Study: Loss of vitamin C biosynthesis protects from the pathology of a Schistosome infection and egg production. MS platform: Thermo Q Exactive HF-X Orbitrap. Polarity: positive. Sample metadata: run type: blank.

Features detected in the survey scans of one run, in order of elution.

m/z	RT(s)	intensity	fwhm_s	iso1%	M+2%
214.983	633	4.1e4	12	-	-
95.043	633	3.9e4	150	-	-
115.050	633	3.7e4	31	-	-
328.210	633	3.6e4	10	-	-
441.320	633	3.5e4	13	-	-
124.087	634	3.3e5	20	-	-
199.107	634	4.3e4	30	-	-
172.133	634	3.9e4	17	-	-
157.080	635	4.5e5	36	-	-
157.074	635	8.5e4	10	-	-
354.284	635	6.1e4	12	-	-
122.071	635	3.5e4	42	-	-
214.099	636	6.0e4	46	-	-
154.004	636	4.6e4	13	-	-
165.065	636	4.4e4	46	-	-
129.069	636	3.6e4	15	-	-
184.920	636	3.5e4	24	-	-
304.898	638	7.7e4	22	-	-
226.143	638	4.6e4	19	-	-
250.037	638	4.1e4	7	-	-
175.119	639	5.1e4	7	-	-
103.086	639	4.1e4	28	-	-
158.922	639	3.7e4	52	-	-
72.081	639	3.4e4	7	-	-
448.116	640	5.3e4	28	-	-
126.066	640	4.2e4	30	-	-
214.180	640	3.7e4	28	-	-
322.909	641	1.2e5	9	-	-
96.922	641	5.7e4	10	-	-
170.096	641	5.0e4	24	-	-
124.087	642	3.2e5	34	-	-
255.164	642	2.6e5	33	-	-
160.901	642	2.0e5	60	-	-
398.850	642	5.0e4	16	-	-
604.351	642	5.0e4	34	-	-
82.065	642	4.2e4	51	-	-
165.113	642	3.5e4	35	-	-
118.083	643	1.1e5	7	-	-
225.429	643	7.7e4	15	-	-
156.072	643	6.8e4	16	-	-
